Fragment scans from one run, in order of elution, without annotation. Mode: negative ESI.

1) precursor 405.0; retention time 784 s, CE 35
369.1  1.000

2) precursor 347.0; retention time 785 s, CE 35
151.0  0.048
193.0  0.040
211.0  1.000
310.9  0.020

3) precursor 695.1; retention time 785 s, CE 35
329.1  0.029
347.2  1.000
427.1  0.481

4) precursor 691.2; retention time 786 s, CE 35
347.1  1.000

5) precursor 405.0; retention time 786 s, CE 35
369.1  1.000

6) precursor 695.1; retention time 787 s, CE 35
329.1  0.046
347.1  1.000
427.1  0.511

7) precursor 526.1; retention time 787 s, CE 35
150.1  0.026
243.0  1.000
344.1  0.298
362.1  0.038
375.1  0.025

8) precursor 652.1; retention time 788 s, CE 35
307.2  0.025
323.2  0.106
328.2  0.085
344.2  0.024
346.1  0.074
419.1  0.049
501.2  0.022
554.2  1.000
634.2  0.037

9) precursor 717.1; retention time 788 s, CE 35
313.1  0.035
347.0  0.182
431.1  0.042
448.2  0.028
449.1  1.000
680.2  0.021
681.1  0.026

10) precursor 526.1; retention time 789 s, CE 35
150.0  0.028
243.1  1.000
344.1  0.271
362.2  0.045
490.0  0.025

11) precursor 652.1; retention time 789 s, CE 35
211.1  0.032
323.1  0.108
328.2  0.085
346.2  0.056
408.0  0.025
419.2  0.055
501.0  0.022
517.0  0.024
554.2  1.000
634.3  0.055

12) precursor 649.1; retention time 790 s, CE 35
344.1  0.319
362.2  0.148
405.2  0.114
424.1  0.159
440.2  0.175
442.1  0.058
498.2  0.082
537.3  0.145
538.1  1.000
551.3  0.189

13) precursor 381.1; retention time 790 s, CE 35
343.2  1.000
344.2  0.105
345.3  0.110

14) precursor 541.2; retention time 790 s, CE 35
505.3  1.000

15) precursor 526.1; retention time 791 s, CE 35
150.1  0.024
243.0  1.000
344.2  0.312
362.1  0.035
375.2  0.022

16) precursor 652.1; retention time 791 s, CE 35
305.1  0.029
323.1  0.100
328.1  0.091
344.1  0.029
346.1  0.062
419.1  0.033
426.1  0.025
517.0  0.028
554.2  1.000
634.2  0.038

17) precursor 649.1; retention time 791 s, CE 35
304.0  0.075
344.1  0.249
362.1  0.088
405.3  0.063
424.2  0.082
440.1  0.172
498.1  0.113
537.2  0.067
538.1  1.000
551.2  0.155

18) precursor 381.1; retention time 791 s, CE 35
343.1  1.000
344.2  0.309
345.3  0.097

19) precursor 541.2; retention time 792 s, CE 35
312.3  0.026
505.2  1.000
505.8  0.022

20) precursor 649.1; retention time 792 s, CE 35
304.1  0.076
344.1  0.346
362.2  0.096
424.1  0.174
440.2  0.187
498.1  0.096
537.3  0.102
538.1  1.000
551.3  0.165
606.1  0.066

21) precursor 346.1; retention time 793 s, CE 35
211.0  1.000

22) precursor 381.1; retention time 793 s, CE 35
343.2  1.000
344.2  0.242
345.2  0.104

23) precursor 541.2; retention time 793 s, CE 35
505.2  1.000

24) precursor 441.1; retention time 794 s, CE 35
343.3  0.703
383.2  0.112
405.2  1.000
423.2  0.044

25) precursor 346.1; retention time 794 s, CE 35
211.0  1.000

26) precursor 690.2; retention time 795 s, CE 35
211.1  0.098
346.1  1.000
347.2  0.044
554.2  0.035
592.2  0.054
654.1  0.025
672.2  0.023

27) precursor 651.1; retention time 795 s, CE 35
211.0  0.207
322.1  1.000
328.2  0.106
408.1  0.324
516.2  0.261
538.2  0.115
539.1  0.223
540.2  0.157
553.3  0.400
633.3  0.240

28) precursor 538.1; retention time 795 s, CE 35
211.1  0.021
346.1  1.000
500.0  0.048
501.9  0.097
519.3  0.041
520.0  0.108

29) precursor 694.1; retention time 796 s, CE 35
211.0  0.116
328.1  0.027
346.1  1.000
347.1  0.358
426.1  0.122
427.2  0.069
449.1  0.029

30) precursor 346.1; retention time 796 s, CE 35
211.0  1.000

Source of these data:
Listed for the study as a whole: food metagenome, blank sample
Mass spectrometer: LTQ-FT (Thermo Fisher Scientific)
This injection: food: Pork hum; organism: food metagenome
Title: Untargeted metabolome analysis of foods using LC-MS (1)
